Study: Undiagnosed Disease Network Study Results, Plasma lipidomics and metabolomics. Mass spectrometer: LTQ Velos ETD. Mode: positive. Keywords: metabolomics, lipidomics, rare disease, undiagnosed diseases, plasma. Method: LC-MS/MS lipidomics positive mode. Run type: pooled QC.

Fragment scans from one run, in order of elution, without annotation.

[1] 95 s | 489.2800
main peaks (15-100%): 359.2625, 391.1769, 401.1929, 429.2510, 454.2805, 471.2292, 472.3269, 480.7270
other peaks (0-15%): 123.1254, 229.2171, 245.2227, 283.1996, 299.2480, 389.3252, 407.1268, 412.3392, 426.3299, 431.2983, 443.3164, 444.1925, 453.3051, 481.4897

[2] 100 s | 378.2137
main peaks (15-100%): 97.0911, 99.0970, 113.0613, 115.1450, 123.1133, 141.1499, 157.1252, 248.0512, 318.1468, 343.2957, 359.3828, 360.2342, 361.2439
other peaks (0-15%): 109.1288, 142.0545, 151.1442, 155.1329, 159.1096, 171.1142, 257.0841, 290.1378, 315.2221

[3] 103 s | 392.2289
main peaks (15-100%): 97.0800, 99.0514, 113.0663, 157.0746, 329.1989, 357.1657, 374.2697, 375.1728
other peaks (0-15%): 101.0809, 109.0841, 111.0570, 115.1127, 122.9922, 137.0786, 141.0002, 149.0105, 167.0171, 169.1319, 171.1583, 262.1078, 280.1175, 341.2550

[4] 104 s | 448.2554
main peaks (15-100%): 99.0520, 169.0506, 318.2450, 413.1693, 430.3855, 431.2024
other peaks (0-15%): 101.0165, 109.0333, 111.0261, 113.0038, 115.0922, 123.0625, 125.1105, 141.0466, 157.0816, 164.9999, 171.1422, 187.0345, 204.1443, 371.1961, 385.2324, 403.2709

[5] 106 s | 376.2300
main peaks (15-100%): 99.0990, 157.1029, 341.1631, 358.3112, 359.2010
other peaks (0-15%): 97.1247, 111.0424, 113.0353, 115.1008, 123.1196, 139.1026, 141.1791, 153.2006, 169.1319, 171.1505, 185.1895, 246.2380, 299.2694, 313.2771, 316.2365, 331.2691, 357.2210

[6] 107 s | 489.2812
main peaks (15-100%): 359.2206, 391.1055, 427.3907, 429.1989, 431.2487, 444.3691, 454.2753, 471.3237, 472.2511, 480.8143
other peaks (0-15%): 255.2264, 357.2401, 369.1624, 401.3800, 413.3075, 425.4407, 426.2124, 443.2303, 445.2391, 453.3792, 470.4262, 477.7359

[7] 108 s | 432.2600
main peaks (15-100%): 415.2039
other peaks (0-15%): 97.0447, 99.0121, 111.0990, 113.0904, 123.0742, 157.0623, 171.1100, 302.2658, 355.1481, 369.2730, 381.1950, 387.2175, 397.1487, 414.3589

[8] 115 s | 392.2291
main peaks (15-100%): 97.1289, 99.0776, 113.0442, 157.1403, 357.2415, 374.2893, 375.2137
other peaks (0-15%): 101.0976, 111.1367, 123.1577, 127.1444, 141.1148, 149.1142, 169.1090, 171.0480, 262.2649, 280.1880, 329.2768, 332.2891, 341.2285, 346.3691, 373.3277

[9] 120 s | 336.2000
main peaks (15-100%): 97.0645, 99.0444, 113.0592, 115.0753, 123.0799, 131.0699, 138.0916, 188.0958, 205.2608, 207.1986, 217.7556, 272.9894, 287.2854, 306.0043, 318.1712, 318.2097

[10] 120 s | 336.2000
main peaks (15-100%): 113.0459, 115.1258, 301.0909, 318.1425, 319.1774
other peaks (0-15%): 123.1623, 124.1291, 131.1313, 157.1159, 159.0981, 189.1463, 222.2683, 247.2010, 248.2400, 255.2258, 259.2353, 273.2237, 276.2110, 290.2721, 292.2103, 294.2480, 300.1776

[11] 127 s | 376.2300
main peaks (15-100%): 99.0606, 157.0724, 341.2106, 358.2907, 359.1932
other peaks (0-15%): 101.0828, 111.0819, 113.0413, 115.0904, 123.1458, 124.9880, 141.1732, 155.0826, 169.0748, 171.1348, 195.1951, 246.2134, 299.0813, 313.2907, 316.2239, 325.2425, 331.2652

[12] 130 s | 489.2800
main peaks (15-100%): 359.2298, 369.1228, 391.1177, 401.2947, 426.2698, 431.1554, 443.3013, 445.2654, 453.3015, 454.2700, 470.6541, 471.3084, 472.2092, 480.7875
other peaks (0-15%): 241.1772, 357.2196, 412.1996, 413.1586, 428.7850, 429.4227, 444.2099, 477.7492

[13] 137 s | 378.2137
main peaks (15-100%): 97.0860, 99.0994, 113.0224, 115.1216, 123.1043, 157.0760, 315.1724, 343.1475, 360.1559, 361.1133
other peaks (0-15%): 95.1231, 101.1176, 111.0993, 141.0360, 142.0334, 159.0605, 248.1597, 275.1414, 318.1473, 332.2472, 333.2030, 342.3752

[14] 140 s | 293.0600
main peaks (15-100%): 197.0841, 215.0486, 243.0087, 261.0083, 275.0181

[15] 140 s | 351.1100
main peaks (15-100%): 291.2140, 293.1154, 305.3276, 333.2393
other peaks (0-15%): 123.0655, 171.1159, 193.1737, 218.1733, 223.2554, 235.2243, 237.0692, 249.1953, 251.1935, 263.2518, 287.0930, 289.2542, 307.2605, 309.2072, 315.2801, 319.1871, 332.2864, 334.3159

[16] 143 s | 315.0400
main peaks (15-100%): 255.1582, 283.0135, 287.2435, 297.1242
other peaks (0-15%): 181.2229, 187.1722, 219.1653, 251.1766, 269.0655, 270.1812, 279.1492, 296.2089, 298.0703, 300.2093

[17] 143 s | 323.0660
main peaks (15-100%): 197.0522, 227.0908, 245.0916, 273.0504, 291.0238, 305.0992
other peaks (0-15%): 277.3355

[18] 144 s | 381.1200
main peaks (15-100%): 321.2060, 323.1301, 335.2832, 345.2099, 363.2777
other peaks (0-15%): 123.1538, 137.1078, 179.1566, 193.2289, 209.1852, 211.1372, 223.2357, 235.1958, 251.1755, 267.1767, 281.1905, 293.2411, 322.1328, 337.2254, 349.2389, 353.1990, 362.3255

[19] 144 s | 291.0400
main peaks (15-100%): 165.0155, 168.0884, 213.0161, 259.0200, 273.0959
other peaks (0-15%): 127.0094, 169.0751, 227.1660, 274.1516

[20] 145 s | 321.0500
main peaks (15-100%): 195.0215, 303.2326
other peaks (0-15%): 165.0935, 261.2268, 275.2697, 277.2304, 279.0817, 285.1889, 289.1091

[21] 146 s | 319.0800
main peaks (15-100%): 157.1180, 301.1773, 302.1202
other peaks (0-15%): 97.0492, 99.1148, 101.0580, 109.1203, 151.1308, 169.1771, 179.1345, 191.1168, 223.1652, 243.1941, 244.2219, 259.2547, 261.1411, 273.2140, 277.1848, 283.2532, 284.1165, 291.3246, 300.2938

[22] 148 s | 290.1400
main peaks (15-100%): 168.0936, 227.0927, 273.0859
other peaks (0-15%): 126.9833, 165.0280, 169.0596, 213.0218, 255.1148, 259.0061, 271.3406

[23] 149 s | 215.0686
main peaks (15-100%): 83.0609, 101.0992, 119.0849
other peaks (0-15%): 97.0364, 137.1356, 165.0672, 197.1114

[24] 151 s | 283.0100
main peaks (15-100%): 89.1122, 133.0864, 177.1344, 195.2171, 209.1276, 221.0376, 239.2127, 265.1649
other peaks (0-15%): 123.0758, 137.1527, 139.1626, 153.1300, 169.1747, 179.1784, 223.1429, 225.1966, 229.0617, 237.1868, 241.2622, 247.2607, 251.0691, 255.1829

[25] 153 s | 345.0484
main peaks (15-100%): 104.9924, 345.0483
other peaks (0-15%): 118.9870, 127.0158, 148.9979, 180.9789, 189.0296, 219.0399, 227.0687, 249.0506, 262.9822, 267.0611, 313.0223

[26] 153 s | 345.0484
main peaks (15-100%): 262.9839, 313.0478
other peaks (0-15%): 327.2503, 328.2614

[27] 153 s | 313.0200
main peaks (15-100%): 123.1303, 137.1374, 169.1301, 181.0774, 183.0331, 190.0348, 191.1662, 195.1845, 209.0602, 213.0377, 225.2097, 231.0890, 235.1472, 239.1339, 253.1019, 254.9895, 267.1228, 269.1516, 281.0565, 295.1211
other peaks (0-15%): 197.0852, 211.0762

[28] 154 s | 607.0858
main peaks (15-100%): 314.9905
other peaks (0-15%): 363.2181, 477.3208, 493.3431, 519.2582, 525.0695, 547.1860, 549.2988, 589.3425, 590.3415

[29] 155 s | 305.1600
main peaks (15-100%): 191.0552, 227.1156, 245.1088, 259.1432, 261.2268, 273.0046, 287.2082, 288.2285
other peaks (0-15%): 133.0505, 141.1706, 175.2207, 205.1047, 209.1138, 213.1346, 217.1623, 223.0933, 231.0645, 241.2332, 243.1119, 247.1723, 263.1662, 269.2925

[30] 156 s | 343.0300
main peaks (15-100%): 123.0907, 137.0504, 181.1470, 211.0517, 243.1097, 255.1193, 261.0898, 269.1839, 283.1483, 299.1559, 301.0886, 325.1097
other peaks (0-15%): 155.1531, 183.0683, 186.9254, 195.0727, 197.1667, 213.0783, 225.1924, 285.2093, 311.0762, 326.1850

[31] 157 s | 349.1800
main peaks (15-100%): 235.2003, 249.1783, 261.1913, 267.0703, 287.2157, 289.1848, 291.1332, 303.3053, 317.2741, 331.3177
other peaks (0-15%): 157.1841, 190.9980, 205.1715, 219.0855, 233.1646, 237.2546, 247.1495, 273.2616, 275.2198, 305.2624, 313.1876, 332.1798

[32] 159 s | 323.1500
main peaks (15-100%): 323.1479
other peaks (0-15%): 97.0050, 123.0421, 127.0159, 137.0580, 167.0473, 193.0843, 197.0582, 209.0793, 223.0951, 227.0688, 235.0955, 235.1317, 245.0182, 245.0792, 251.0895, 262.8988, 263.1266, 265.1058, 273.0301, 280.9096, 305.1364

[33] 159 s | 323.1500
main peaks (15-100%): 123.0830, 193.0737, 197.1535, 209.0433, 223.1206, 227.0618, 235.1261, 245.0744, 263.0945, 265.0803, 272.9989, 290.9938, 305.1066
other peaks (0-15%): 137.0404, 175.1189, 179.0762, 191.0684, 221.0772, 241.1081, 249.1332, 277.2195, 279.2179

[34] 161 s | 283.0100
main peaks (15-100%): 89.1236, 123.1374, 133.0667, 177.1695, 195.1531, 209.1140, 223.1558, 225.1374, 237.2272, 239.1499, 247.3004, 251.1714, 265.1787
other peaks (0-15%): 135.1752, 137.0983, 165.1167, 179.2273, 194.1992, 205.2556, 219.1477, 221.1080, 255.2554

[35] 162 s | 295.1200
main peaks (15-100%): 122.9863, 137.0436, 181.0372, 191.1453, 195.1167, 207.0617, 235.1194, 237.0884, 249.0908, 277.1542
other peaks (0-15%): 165.0763, 179.0745, 193.0515, 209.0607, 221.2146, 223.0726, 233.2570, 234.2527, 253.2007, 259.1328, 263.1437, 276.2267

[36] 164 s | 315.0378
main peaks (15-100%): 282.9789, 297.1400
other peaks (0-15%): 169.1693, 181.1414, 181.9937, 187.2086, 209.0377, 211.1347, 223.1125, 227.1392, 233.0249, 241.2225, 255.1884, 256.9975, 269.1203, 270.2603, 271.0303, 273.1197, 279.2331, 287.1492, 298.1893

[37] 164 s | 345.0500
main peaks (15-100%): 104.9924, 262.9821, 345.0483
other peaks (0-15%): 127.0156, 148.9979, 180.9787, 219.0400, 227.0688, 249.0506, 262.8991, 263.1225, 280.9091, 313.0221

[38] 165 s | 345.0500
main peaks (15-100%): 263.0787, 313.1808, 327.2382
other peaks (0-15%): 123.0705, 183.1272, 197.1595, 199.2021, 213.1719, 217.1885, 227.1645, 257.0800, 271.1472, 283.1363, 285.1412, 287.1989, 299.3187, 301.0616, 309.1688, 328.2737

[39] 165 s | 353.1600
main peaks (15-100%): 353.1587
other peaks (0-15%): 123.0419, 125.0213, 127.0158, 137.0576, 179.0472, 181.0842, 193.0841, 195.0996, 197.0581, 209.0791, 223.0948, 227.0686, 237.1105, 239.0898, 265.1055, 265.1418, 271.0570, 293.1368, 295.1530, 321.1316, 335.1483

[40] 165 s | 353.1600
main peaks (15-100%): 123.0460, 181.1055, 193.1168, 195.1519, 209.0825, 223.0980, 227.1072, 237.1654, 239.1024, 253.1539, 265.1630, 271.0213, 279.1101, 293.1187, 295.1414, 307.2341, 321.1797, 335.2213
other peaks (0-15%): 137.1366, 235.1351, 249.1657, 251.1600

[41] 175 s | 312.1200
main peaks (15-100%): 264.1505, 312.1175
other peaks (0-15%): 221.1080, 253.1443, 269.0751

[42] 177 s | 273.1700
main peaks (15-100%): 215.0767, 227.2239, 231.2476, 245.2480, 255.1241, 256.1077
other peaks (0-15%): 115.1011, 125.1111, 133.1336, 145.1827, 149.1174, 167.1531, 171.2011, 183.2350, 187.2104, 189.1828, 199.1672, 209.0402, 213.0547, 217.2352, 229.0859, 237.1835

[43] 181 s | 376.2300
main peaks (15-100%): 99.0489, 157.0253, 341.1735, 358.4031, 359.1590
other peaks (0-15%): 97.0363, 109.0843, 111.0583, 113.1054, 115.0513, 123.1212, 125.1091, 141.1414, 153.1406, 169.1522, 171.1723, 181.2049, 246.1001, 299.1454, 313.2529, 331.2935, 340.3427

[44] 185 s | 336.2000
main peaks (15-100%): 95.0854, 97.0647, 101.0594, 109.9402, 115.0757, 123.0807, 131.0709, 138.0926, 160.8534, 189.7984, 222.1507, 273.0985, 277.1415, 307.0640, 318.2105

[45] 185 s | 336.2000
main peaks (15-100%): 115.0671, 131.0811, 276.2592, 277.1769, 278.2757, 290.1644, 318.2172, 319.1760
other peaks (0-15%): 110.9055, 113.1010, 123.1402, 137.1368, 189.1231, 201.1476, 206.1749, 244.2963, 248.1453, 272.3109, 273.2146, 294.2791, 300.2286, 301.1858

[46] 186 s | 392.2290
main peaks (15-100%): 99.1028, 113.0290, 115.1380, 157.0281, 204.1161, 337.0248, 357.2489, 374.2657, 375.1610
other peaks (0-15%): 97.0256, 101.1246, 111.1116, 123.1042, 127.0075, 141.0184, 149.0567, 171.0862, 203.0919, 262.2243, 329.1745, 341.1870, 356.3085

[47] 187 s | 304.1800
main peaks (15-100%): 269.0941, 286.3425, 287.1343
other peaks (0-15%): 85.0570, 97.0688, 99.1317, 101.0458, 113.0476, 115.1484, 123.0750, 127.0952, 137.1194, 157.0454, 169.0276, 185.1790, 215.1639, 227.1685, 241.1275, 244.2203, 259.1879, 276.1821, 285.2031

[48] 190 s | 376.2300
main peaks (15-100%): 99.0260, 157.0912, 341.1310, 358.1328, 359.1732
other peaks (0-15%): 97.0801, 101.1407, 109.1423, 110.9991, 113.0428, 115.0198, 123.0493, 125.1376, 141.1050, 169.0960, 171.2197, 246.1955, 299.2144, 301.1306, 313.1555, 316.3530, 331.1790

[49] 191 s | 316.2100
main peaks (15-100%): 216.0987, 256.1976, 257.1683, 281.1084, 298.3496, 299.1604
other peaks (0-15%): 85.0979, 111.1340, 123.0843, 171.1135, 176.0693, 184.2326, 188.1868, 239.1130, 253.2027, 255.1867, 260.3018, 270.2230, 271.1409, 280.1582, 297.3327

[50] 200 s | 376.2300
main peaks (15-100%): 99.0437, 157.0432, 341.1874, 358.4304, 359.1969
other peaks (0-15%): 97.0801, 109.1306, 111.1110, 112.9912, 115.1111, 123.0912, 125.1230, 169.1868, 209.0957, 271.2579, 299.1757, 301.1324, 313.2643, 316.3228, 317.1355, 331.2847, 357.3978

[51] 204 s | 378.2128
main peaks (15-100%): 95.0783, 97.1068, 99.0370, 101.0285, 111.0620, 113.0695, 115.1038, 123.1538, 141.1057, 142.1252, 157.0484, 158.9787, 231.0942, 248.1616, 301.2625, 315.3175, 318.1882, 343.2560, 359.3046, 360.2683, 361.2027
other peaks (0-15%): 170.9359

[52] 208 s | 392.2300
main peaks (15-100%): 97.0965, 99.0399, 113.0576, 115.0903, 157.1557, 329.2058, 357.2129, 373.3875, 374.2909, 375.1959
other peaks (0-15%): 111.1054, 125.1026, 127.0454, 148.9483, 155.1131, 169.2066, 262.2221, 315.2071, 332.0753, 341.2898, 347.2501, 356.3701

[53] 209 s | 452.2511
main peaks (15-100%): 99.1095, 111.0239, 113.0108, 123.1294, 388.2382, 392.3072, 395.1269, 396.0955, 417.2443, 433.3208, 434.2635, 435.2879
other peaks (0-15%): 115.0833, 125.0859, 141.0844, 157.0841, 322.3112, 407.3002, 408.2982, 416.2933, 418.2679, 443.6996

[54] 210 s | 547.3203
main peaks (15-100%): 417.2677, 487.2727, 489.4514, 512.3214, 515.2654, 528.7005, 529.3875, 530.3225
other peaks (0-15%): 245.1284, 287.2765, 303.2265, 341.1739, 357.2246, 418.2523, 427.2046, 449.2458, 459.2469, 484.3252, 501.4397, 503.4081, 511.2264, 538.1282

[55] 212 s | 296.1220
main peaks (15-100%): 253.1990, 277.2243, 278.2052, 279.2145
other peaks (0-15%): 123.0723, 137.0838, 149.0872, 167.1872, 179.1714, 181.1209, 207.2305, 233.2288, 235.1716, 236.2365, 237.1743, 238.1359, 243.3017, 249.2066, 250.2141, 259.1429, 260.1639, 261.2584

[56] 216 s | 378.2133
main peaks (15-100%): 97.0221, 99.0177, 101.0839, 111.1154, 113.1554, 115.1172, 123.0370, 141.0580, 155.0888, 157.0263, 248.1759, 315.2289, 342.1492, 343.2160, 360.0948, 361.1340
other peaks (0-15%): 95.0908, 109.0611, 131.0671, 137.1446, 139.0998, 318.1405

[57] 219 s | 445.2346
main peaks (15-100%): 387.2886, 399.3363, 401.1936, 409.3124, 410.3268, 427.2123, 428.3126, 429.1230, 436.7558
other peaks (0-15%): 237.1707, 253.1892, 255.2700, 271.2659, 325.2196, 329.2894, 347.2403, 357.2641, 381.2697, 382.2971, 385.2619, 389.2492, 400.2941

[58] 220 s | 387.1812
main peaks (15-100%): 105.0392, 127.0024, 281.0737, 369.2650
other peaks (0-15%): 97.0219, 109.0956, 119.0285, 137.0111, 145.0101, 233.0440, 245.0865, 263.0323, 265.0791, 331.1244, 341.2497, 370.2161

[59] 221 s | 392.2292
main peaks (15-100%): 99.0361, 113.1232, 149.0809, 157.0455, 357.1984, 374.2702, 375.2684
other peaks (0-15%): 97.0785, 101.0561, 115.1200, 123.0842, 127.0160, 141.1039, 169.1017, 171.0606, 262.2073, 280.2583, 329.1901, 332.3099, 341.1678, 356.2546, 373.2651

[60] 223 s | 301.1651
main peaks (15-100%): 241.2703, 255.2345, 283.1736, 284.1115
other peaks (0-15%): 109.1349, 121.0670, 123.1039, 153.1351, 169.1568, 179.2224, 183.1486, 191.0466, 197.2328, 201.1476, 213.2696, 227.0698, 256.1626, 257.1290, 259.1914, 265.2429, 269.2017, 273.2705

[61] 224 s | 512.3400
main peaks (15-100%): 184.0845, 494.3442
other peaks (0-15%): 495.2972, 503.4668

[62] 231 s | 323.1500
main peaks (15-100%): 263.1516, 277.1563, 305.2218
other peaks (0-15%): 123.0552, 137.1562, 179.1255, 193.1389, 209.0677, 221.1311, 223.0797, 235.1268, 249.2247, 251.2137, 259.2390, 261.2794, 265.1823, 279.1607, 281.0648, 287.1772, 295.2186, 304.3624, 306.2671

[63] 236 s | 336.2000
main peaks (15-100%): 97.0646, 99.0438, 101.0595, 123.0807, 131.0703, 137.1726, 194.1316, 243.7789, 248.2089, 250.8007, 286.0462, 295.7857, 306.1286, 318.2096, 318.2434, 332.0478
